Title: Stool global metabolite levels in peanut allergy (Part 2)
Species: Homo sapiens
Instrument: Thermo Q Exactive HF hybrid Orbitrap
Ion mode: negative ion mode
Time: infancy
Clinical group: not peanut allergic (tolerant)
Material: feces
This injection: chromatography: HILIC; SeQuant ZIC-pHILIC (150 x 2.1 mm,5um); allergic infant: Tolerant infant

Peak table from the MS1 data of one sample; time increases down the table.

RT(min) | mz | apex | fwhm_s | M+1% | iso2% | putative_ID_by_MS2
8.31 | 189.0399 | 1.8e6 | 10 | 3 | - |
8.31 | 193.0349 | 2.6e5 | 15 | - | - |
8.40 | 217.1079 | 1.1e6 | 13 | 7 | - |
8.45 | 194.0818 | 1.6e6 | 13 | 6 | - |
8.45 | 350.1092 | 3.7e5 | 15 | 13 | - |
8.45 | 325.1140 | 2.7e5 | 16 | - | - |
8.47 | 179.0556 | 1.1e6 | 17 | 3 | - |
8.47 | 136.0396 | 8.6e5 | 14 | 3 | - |
8.53 | 121.0496 | 1.7e6 | 16 | 2 | - |
8.53 | 189.0876 | 8.7e5 | 17 | 4 | - |
8.53 | 283.0782 | 2.9e5 | 21 | 8 | - |
8.53 | 171.0406 | 2.8e5 | 24 | - | - |
8.55 | 75.0077 | 1.1e6 | 14 | - | - |
8.58 | 170.9964 | 3.8e5 | 13 | - | - |
8.63 | 151.0253 | 3.5e6 | 16 | 3 | - |
8.63 | 147.0293 | 4.3e5 | 13 | 3 | - |
8.63 | 185.0927 | 3.2e5 | 28 | 6 | - |
8.66 | 149.0448 | 1.9e6 | 27 | 2 | 1 |
8.66 | 188.0672 | 1.3e6 | 16 | 2 | - |
8.66 | 145.0611 | 7.0e5 | 16 | 2 | - |
8.69 | 187.0971 | 1.9e6 | 13 | 5 | - |
8.69 | 93.0440 | 6.2e5 | 13 | - | - |
8.73 | 177.0399 | 1.0e6 | 16 | 4 | - |
8.78 | 193.0714 | 5.8e5 | 15 | 3 | - |
8.84 | 165.0762 | 1.5e6 | 17 | - | - |
8.84 | 239.0924 | 8.2e5 | 13 | - | - |
8.87 | 175.0719 | 1.1e6 | 13 | 3 | - |
8.87 | 219.0984 | 5.8e5 | 26 | 6 | - |
8.87 | 166.0537 | 3.0e5 | 120 | - | - |
8.89 | 197.0121 | 1.6e6 | 14 | 3 | 2 |
8.91 | 159.0656 | 1.6e6 | 15 | 3 | - |
8.93 | 187.0356 | 5.2e5 | 12 | 4 | - |
8.93 | 209.0663 | 3.1e5 | 14 | 6 | - |
8.93 | 352.1248 | 3.1e5 | 27 | - | - |
8.99 | 217.1079 | 1.2e6 | 11 | 6 | - |
9.02 | 163.0605 | 1.7e6 | 13 | 3 | - |
9.02 | 251.0771 | 3.2e5 | 16 | - | - |
9.02 | 116.0931 | 2.9e5 | 7 | - | - |
9.04 | 111.0190 | 4.9e5 | 16 | - | - |
9.11 | 609.1287 | 3.3e5 | 14 | 21 | 7 |
9.13 | 116.0707 | 4.8e7 | 15 | 5 | - |
9.13 | 179.0555 | 7.7e6 | 17 | 4 | 1 |
9.13 | 293.0698 | 3.5e6 | 17 | 4 | - |
9.13 | 587.1472 | 3.3e6 | 14 | 19 | 4 |
9.13 | 122.0846 | 6.4e5 | 12 | - | - |
9.13 | 293.5712 | 5.4e5 | 15 | 26 | - |
9.15 | 191.0556 | 6.5e5 | 14 | 7 | - |
9.18 | 119.0340 | 1.1e6 | 12 | 3 | - |
9.18 | 227.0228 | 6.0e5 | 21 | - | - |
9.18 | 216.0874 | 3.6e5 | 11 | 8 | - |
9.20 | 149.0447 | 5.8e6 | 15 | 3 | - |
9.20 | 215.1398 | 8.5e5 | 15 | 8 | - |
9.23 | 155.0012 | 1.4e6 | 14 | 2 | 3 |
9.25 | 219.0507 | 3.3e5 | 15 | 10 | - |
9.25 | 311.0984 | 3.1e5 | 36 | 14 | - |
9.25 | 88.0393 | 2.7e5 | 13 | - | - |
9.27 | 116.0484 | 3.0e5 | 14 | - | - |
9.30 | 165.0398 | 7.6e6 | 17 | 3 | 1 |
9.30 | 259.1299 | 5.2e5 | 23 | - | - |
9.41 | 114.0550 | 3.3e6 | 15 | 2 | - |
9.41 | 304.1038 | 4.4e5 | 19 | - | - |
9.41 | 93.0335 | 3.6e5 | 94 | - | - |
9.41 | 120.0690 | 2.9e5 | 14 | - | - |
9.43 | 216.0986 | 2.5e5 | 16 | - | - |
9.48 | 209.0663 | 3.3e6 | 12 | 4 | - |
9.50 | 187.1083 | 6.2e5 | 12 | 6 | - |
9.50 | 170.9965 | 3.2e5 | 13 | - | - |
9.50 | 180.0231 | 2.9e5 | 11 | - | - |
9.50 | 171.0407 | 2.8e5 | 12 | - | - |
9.53 | 182.9963 | 1.5e6 | 15 | - | - |
9.53 | 243.1236 | 3.5e5 | 13 | 12 | - |
9.53 | 180.1102 | 2.9e5 | 8 | 9 | - |
9.55 | 151.0604 | 4.0e6 | 17 | 3 | 1 |
9.55 | 202.0482 | 1.0e6 | 19 | 6 | - |
9.55 | 205.0826 | 9.6e5 | 17 | 8 | - |
9.55 | 269.0700 | 4.6e5 | 11 | 8 | 6 |
9.55 | 185.0119 | 3.2e5 | 11 | - | - |
9.57 | 180.0661 | 2.8e7 | 17 | 10 | - |
9.57 | 190.0933 | 8.5e5 | 15 | - | - |
9.57 | 383.1223 | 4.1e5 | 14 | 19 | - |
9.57 | 205.0348 | 2.6e5 | 13 | 9 | - |
9.60 | 221.0664 | 6.2e5 | 18 | 6 | - |
9.60 | 273.0616 | 2.9e5 | 17 | 13 | - |
9.60 | 180.0216 | 2.6e5 | 10 | 10 | - |
9.63 | 175.0607 | 5.9e6 | 14 | 5 | 1 |
9.63 | 202.0717 | 3.5e6 | 12 | 5 | - |
9.67 | 290.0883 | 7.2e5 | 15 | - | - |
9.69 | 173.0815 | 6.1e5 | 11 | 6 | - |
9.69 | 293.0878 | 3.0e5 | 21 | 9 | 37 |
9.73 | 232.0283 | 3.0e5 | 9 | 8 | - |
9.75 | 177.0400 | 5.6e5 | 12 | 4 | - |
9.82 | 386.1303 | 5.7e5 | 13 | 11 | 2 |
9.82 | 165.0007 | 3.7e5 | 6 | - | - |
9.90 | 353.0699 | 3.0e5 | 12 | 13 | - |
9.90 | 403.1092 | 2.5e5 | 17 | 19 | - |
9.92 | 165.0397 | 5.7e7 | 15 | 6 | 1 |
9.92 | 191.0556 | 2.6e6 | 15 | 4 | 1 |
9.92 | 331.0882 | 8.4e5 | 9 | 8 | - | C10H19O12-
9.94 | 165.0776 | 5.6e5 | 10 | 6 | - |
9.94 | 245.0429 | 3.3e5 | 13 | - | - |
9.96 | 206.1029 | 5.9e5 | 14 | 7 | - |
9.96 | 165.0011 | 4.9e5 | 14 | 5 | - |
9.99 | 135.0289 | 1.0e7 | 16 | 2 | - |
9.99 | 144.1023 | 2.5e5 | 12 | 8 | - |
10.01 | 172.0609 | 3.6e5 | 12 | 6 | - |
10.01 | 123.0443 | 2.7e5 | 15 | 3 | - |
10.05 | 164.0381 | 1.9e6 | 12 | - | - |
10.05 | 173.0925 | 1.4e6 | 14 | 5 | - |
10.05 | 149.0448 | 7.9e5 | 12 | 4 | 6 |
10.15 | 135.0442 | 1.2e6 | 13 | 5 | - |
10.15 | 311.0983 | 3.3e5 | 13 | - | - |
10.19 | 197.8075 | 6.7e5 | 5 | - | - |
10.19 | 195.8105 | 4.8e5 | 5 | - | - |
10.21 | 179.0555 | 3.8e6 | 13 | 4 | 1 |
10.23 | 102.0550 | 3.9e6 | 17 | 2 | - |
10.23 | 202.0717 | 2.4e6 | 11 | 4 | - |
10.23 | 129.0184 | 9.5e5 | 17 | - | - |
10.23 | 201.0765 | 6.1e5 | 10 | - | - |
10.25 | 96.9687 | 9.9e6 | 15 | 0 | 38 |
10.25 | 297.0826 | 4.2e5 | 14 | 9 | - |
10.27 | 197.8076 | 4.8e6 | 6 | - | - |
10.27 | 195.8106 | 3.9e6 | 6 | - | - |
10.27 | 199.8046 | 2.4e6 | 12 | - | - |
10.27 | 160.8415 | 6.5e5 | 7 | - | - |
10.27 | 162.8385 | 6.4e5 | 5 | - | - |
10.27 | 229.0021 | 3.9e5 | 15 | 4 | 3 |
10.27 | 201.8016 | 3.2e5 | 7 | - | - |
10.29 | 138.0188 | 1.5e6 | 20 | 3 | - |
10.31 | 199.8046 | 1.4e6 | 8 | - | - |
10.36 | 217.0482 | 9.3e5 | 16 | - | - |
10.38 | 321.0826 | 2.8e5 | 16 | 12 | - |
10.40 | 144.9748 | 4.0e5 | 280 | - | - |
10.42 | 245.1142 | 8.9e5 | 18 | 6 | - | Val-Glu, C10H18N2O5 [M-H]-
10.42 | 189.0764 | 3.4e5 | 12 | 7 | - |
10.45 | 308.0990 | 2.9e6 | 15 | 7 | 1 |
10.45 | 181.0712 | 1.1e6 | 16 | 3 | - |
10.51 | 219.0507 | 3.0e5 | 13 | 7 | - |
10.56 | 115.0028 | 2.7e5 | 14 | - | - |
10.58 | 205.0351 | 7.8e5 | 13 | 3 | - |
10.58 | 310.1144 | 5.6e5 | 14 | 9 | - |
10.58 | 290.0882 | 3.8e5 | 14 | 8 | - |
10.64 | 179.0555 | 3.3e6 | 21 | 3 | 1 |
10.64 | 93.0335 | 3.5e5 | 99 | - | - |
10.75 | 175.0606 | 1.2e6 | 13 | 4 | - |
10.75 | 300.0572 | 3.0e5 | 17 | 7 | - |
10.77 | 188.0560 | 1.7e6 | 16 | 4 | - |
10.77 | 237.0615 | 1.3e6 | 18 | 4 | - |
10.82 | 215.0324 | 2.7e5 | 14 | - | - |
10.84 | 255.0721 | 9.1e5 | 15 | - | - |
10.92 | 118.0499 | 7.8e6 | 16 | 2 | - |
10.94 | 298.1145 | 2.9e6 | 15 | 6 | 1 |
10.94 | 191.0192 | 2.4e6 | 16 | 3 | 1 |
10.94 | 123.0605 | 4.0e5 | 11 | - | - |
10.94 | 153.0187 | 2.9e5 | 12 | - | - |
10.98 | 154.0614 | 3.1e6 | 17 | 4 | 1 |
11.00 | 130.0500 | 1.1e6 | 14 | 3 | - |
11.00 | 131.0341 | 5.9e5 | 15 | 3 | - |
11.02 | 163.0728 | 9.0e5 | 15 | - | - |
11.05 | 261.0615 | 2.9e5 | 19 | 13 | - |
11.11 | 162.0765 | 1.4e6 | 13 | 3 | 5 |
11.13 | 165.0186 | 6.2e6 | 15 | 6 | - |
11.13 | 177.0221 | 4.8e6 | 13 | 3 | 2 |
11.13 | 313.1141 | 1.0e6 | 15 | 9 | - |
11.13 | 121.0286 | 5.2e5 | 15 | 5 | - |
11.13 | 105.0006 | 5.1e5 | 9 | - | - |
11.13 | 88.0540 | 2.6e5 | 6 | - | - |
11.15 | 187.0607 | 7.4e5 | 11 | 7 | - |
11.15 | 209.0662 | 2.9e5 | 17 | 8 | - |
11.18 | 88.0243 | 3.9e5 | 6 | - | - |
11.20 | 231.0873 | 3.1e6 | 11 | 5 | - |
11.22 | 88.0393 | 2.7e7 | 17 | 3 | - |
11.22 | 193.0349 | 4.0e5 | 14 | 6 | - |
11.22 | 268.1038 | 2.5e5 | 13 | 12 | - |
11.24 | 242.0517 | 2.5e6 | 18 | 4 | - |
11.24 | 71.0127 | 5.0e5 | 19 | - | - |
11.26 | 113.0235 | 7.3e5 | 20 | - | - |
11.26 | 101.0234 | 6.9e5 | 23 | - | - |
11.26 | 211.0820 | 4.9e5 | 11 | 7 | - |
11.26 | 359.1193 | 3.9e5 | 15 | 13 | - |
11.26 | 88.0539 | 3.3e5 | 4 | - | - |
11.26 | 119.0341 | 2.6e5 | 19 | - | - |
11.26 | 143.0342 | 2.5e5 | 13 | - | - |
11.28 | 323.0618 | 5.1e5 | 15 | 13 | - |
11.30 | 226.0388 | 8.2e5 | 29 | 6 | - |
11.32 | 195.0505 | 1.3e6 | 16 | 4 | - |
11.34 | 304.0706 | 7.7e5 | 11 | 6 | 4 |
11.34 | 341.1088 | 5.5e5 | 10 | 12 | - |
11.39 | 161.0448 | 5.2e7 | 15 | 7 | 1 |
11.39 | 188.0559 | 5.4e6 | 15 | 4 | - |
11.39 | 99.0441 | 7.5e5 | 13 | - | - |
11.41 | 124.0064 | 1.3e7 | 17 | - | - |
11.41 | 126.0022 | 3.6e5 | 13 | - | - |
11.41 | 145.0499 | 3.2e5 | 13 | - | - |
11.41 | 323.0980 | 2.8e5 | 10 | 14 | - |
11.43 | 161.0083 | 5.0e5 | 12 | 6 | - |
11.45 | 385.1353 | 1.4e6 | 16 | 12 | - |
11.45 | 209.0451 | 1.2e6 | 13 | 7 | - |
11.45 | 193.0171 | 3.8e5 | 12 | 4 | - |
11.56 | 239.0770 | 5.1e5 | 15 | 6 | - |
11.56 | 187.1083 | 4.4e5 | 13 | - | - |
11.58 | 175.0606 | 3.4e5 | 14 | 7 | - |
11.62 | 231.0872 | 1.9e6 | 11 | 6 | - |
11.67 | 200.0559 | 2.9e5 | 12 | 7 | - |
11.70 | 128.0344 | 2.9e5 | 9 | - | - |
11.73 | 173.0925 | 3.2e6 | 15 | 4 | - |
11.73 | 152.0589 | 1.2e6 | 12 | - | - |
11.73 | 168.0272 | 6.9e5 | 15 | 4 | - |
11.73 | 110.9843 | 3.8e5 | 18 | - | - |
11.75 | 146.0450 | 2.1e7 | 15 | 5 | - |
11.75 | 110.9844 | 3.7e5 | 12 | - | - |
11.78 | 131.0340 | 2.4e6 | 18 | 2 | - |
11.82 | 130.0502 | 3.4e5 | 12 | 3 | - |
11.82 | 174.0811 | 3.4e5 | 10 | 7 | - |
11.85 | 174.0401 | 3.6e7 | 13 | 6 | 1 |
11.87 | 177.0398 | 1.1e6 | 26 | 5 | 2 |
11.87 | 186.0402 | 7.2e5 | 13 | 5 | - |
11.90 | 116.0929 | 2.5e5 | 13 | - | - |
11.92 | 102.0549 | 1.2e7 | 16 | 2 | - |
11.92 | 187.0242 | 1.7e6 | 13 | 4 | - |
11.95 | 116.0706 | 2.0e7 | 15 | 3 | - |
11.95 | 146.9964 | 4.7e5 | 11 | - | - |
11.97 | 265.0566 | 1.6e7 | 15 | 7 | 1 |
11.99 | 147.0290 | 4.2e7 | 15 | 5 | 1 |
11.99 | 137.0399 | 7.8e5 | 13 | - | - |
11.99 | 116.0482 | 2.5e5 | 11 | - | - |
12.02 | 132.0292 | 4.0e6 | 13 | 2 | - |
12.03 | 147.0615 | 4.5e5 | 12 | 5 | - |
12.14 | 104.0342 | 5.6e6 | 14 | 1 | - |
12.14 | 214.0482 | 2.5e5 | 13 | - | - |
12.19 | 217.0826 | 3.8e5 | 22 | 9 | - |
12.25 | 247.0934 | 3.2e5 | 17 | 11 | - |
12.27 | 253.0565 | 2.3e6 | 15 | 4 | 1 |
12.30 | 174.0878 | 1.6e6 | 13 | - | - |
12.41 | 117.0183 | 2.3e7 | 14 | 4 | - |
12.43 | 406.1200 | 3.4e5 | 16 | 10 | 4 |
12.46 | 166.0139 | 1.0e6 | 20 | 4 | - |
12.46 | 343.1245 | 9.5e5 | 16 | 10 | 2 |
12.48 | 122.0237 | 2.5e6 | 20 | 3 | - |
12.50 | 221.9717 | 3.9e5 | 16 | - | - |
12.65 | 173.0086 | 4.7e5 | 12 | 3 | - |
12.76 | 170.0565 | 4.8e5 | 14 | 4 | - |
12.89 | 179.0014 | 9.8e5 | 13 | 2 | 2 |
12.93 | 341.1089 | 6.1e5 | 48 | - | - |
12.97 | 103.0026 | 8.8e6 | 13 | 2 | - |
13.21 | 133.0133 | 3.5e6 | 13 | 2 | - |
13.50 | 179.0555 | 5.6e5 | 13 | 3 | - |
13.55 | 185.0086 | 5.4e5 | 12 | 4 | - |
13.68 | 230.0305 | 2.7e5 | 12 | 7 | - |
13.81 | 244.1666 | 3.0e5 | 23 | - | - |
13.91 | 213.0071 | 2.6e5 | 12 | 3 | 3 |
14.86 | 88.9870 | 3.1e6 | 15 | 1 | - |
14.92 | 96.9760 | 2.9e5 | 8 | - | - |
14.92 | 174.9369 | 2.5e5 | 14 | - | - |
14.97 | 96.9590 | 2.8e7 | 12 | - | - |
14.97 | 194.9270 | 2.1e7 | 10 | 0 | 9 |
14.97 | 98.9547 | 1.3e6 | 11 | - | - |
14.97 | 216.9090 | 9.6e5 | 14 | - | - |
14.97 | 118.9410 | 8.6e5 | 19 | - | - |
14.99 | 138.9697 | 3.3e6 | 14 | 1 | - |
15.01 | 96.9417 | 3.5e5 | 9 | - | - |
15.03 | 84.0080 | 8.5e5 | 1153 | 2 | - |
15.09 | 191.0192 | 2.7e6 | 5 | 3 | - |
15.09 | 173.0086 | 4.6e5 | 11 | 4 | - |
15.09 | 88.0393 | 4.2e5 | 223 | 2 | - |
15.34 | 175.0242 | 6.5e6 | 14 | 5 | 1 |
15.34 | 157.0137 | 2.7e5 | 12 | 5 | - |
15.53 | 93.0335 | 3.9e5 | 925 | - | - |
15.76 | 129.1025 | 2.6e5 | 20 | 4 | - |
17.57 | 131.0816 | 3.1e6 | 23 | 3 | 1 |
19.31 | 145.0973 | 5.2e6 | 21 | 5 | - |
19.31 | 146.9651 | 6.0e5 | 243 | - | - |
20.32 | 173.1037 | 9.7e5 | 27 | 4 | - |
20.43 | 183.1121 | 4.7e5 | 24 | - | - |
23.26 | 74.9927 | 2.8e5 | 405 | - | - |
24.94 | 74.9927 | 2.5e5 | 22 | - | - |
26.27 | 294.9035 | 7.0e5 | 33 | - | - |
26.30 | 100.9845 | 1.2e7 | 37 | 0 | - |
26.30 | 184.9673 | 2.5e6 | 29 | 1 | - |
26.30 | 228.9316 | 2.1e6 | 23 | 1 | - |
26.30 | 80.0106 | 7.3e5 | 29 | - | - |
26.30 | 96.9872 | 3.1e5 | 25 | - | - |
26.32 | 144.9745 | 6.2e6 | 37 | - | - |
26.32 | 166.9566 | 5.2e6 | 28 | 1 | - |
26.32 | 122.9665 | 4.3e6 | 26 | - | - |
26.32 | 188.9387 | 3.9e6 | 25 | 1 | 1 |
26.32 | 162.9593 | 3.2e6 | 24 | - | - |
26.32 | 400.8677 | 5.5e5 | 42 | - | - |
26.32 | 206.9494 | 4.6e5 | 19 | - | - |
26.32 | 140.9773 | 4.2e5 | 25 | - | - |
26.32 | 334.8960 | 3.8e5 | 37 | - | - |
26.32 | 272.9216 | 3.7e5 | 21 | 4 | - |
26.34 | 156.9425 | 3.1e5 | 398 | - | - |
26.38 | 347.8854 | 3.0e5 | 37 | - | - |
27.15 | 90.9703 | 1.1e6 | 912 | - | - |
27.15 | 94.9919 | 5.2e5 | 64 | - | - |
27.49 | 182.9307 | 1.4e6 | 52 | - | - |
27.52 | 138.9406 | 8.6e5 | 51 | - | - |
27.59 | 116.9355 | 2.6e5 | 13 | - | - |
27.63 | 220.8868 | 1.7e6 | 37 | 2 | 11 |
27.65 | 236.8609 | 9.7e6 | 24 | - | - |
27.65 | 260.9056 | 4.0e6 | 27 | 2 | 10 |
27.65 | 154.9146 | 3.9e6 | 28 | - | - |
27.65 | 298.8615 | 2.2e6 | 21 | 3 | 17 |
27.65 | 216.9154 | 1.0e6 | 24 | - | - |
27.65 | 436.7734 | 7.8e5 | 18 | 5 | 34 |
27.65 | 398.8176 | 7.7e5 | 19 | - | - |
27.65 | 292.8275 | 6.9e5 | 20 | - | - |
27.65 | 360.8617 | 4.4e5 | 21 | - | - |
27.65 | 254.8715 | 4.2e5 | 19 | - | - |
27.65 | 320.8433 | 3.6e5 | 30 | - | - |
27.65 | 374.7730 | 3.5e5 | 20 | - | - |
27.65 | 177.9308 | 3.5e5 | 27 | - | - |
27.65 | 276.8534 | 2.9e5 | 30 | - | - |
27.67 | 160.9486 | 2.6e7 | 33 | 1 | 7 |
27.67 | 116.9585 | 2.2e7 | 35 | 0 | 7 |
27.67 | 198.9047 | 1.1e7 | 28 | 1 | 12 |
27.67 | 139.9746 | 8.8e6 | 32 | 2 | 4 |
27.67 | 95.9846 | 4.8e6 | 35 | 1 | - |
27.67 | 72.9686 | 3.0e6 | 27 | - | - |
27.67 | 336.8175 | 2.7e6 | 20 | 3 | 22 |
27.67 | 238.8590 | 1.8e6 | 24 | 2 | 5 |
27.67 | 242.8948 | 3.4e5 | 25 | - | - |
27.76 | 156.9130 | 3.2e5 | 27 | - | - |
27.90 | 172.9164 | 3.2e5 | 49 | - | - |
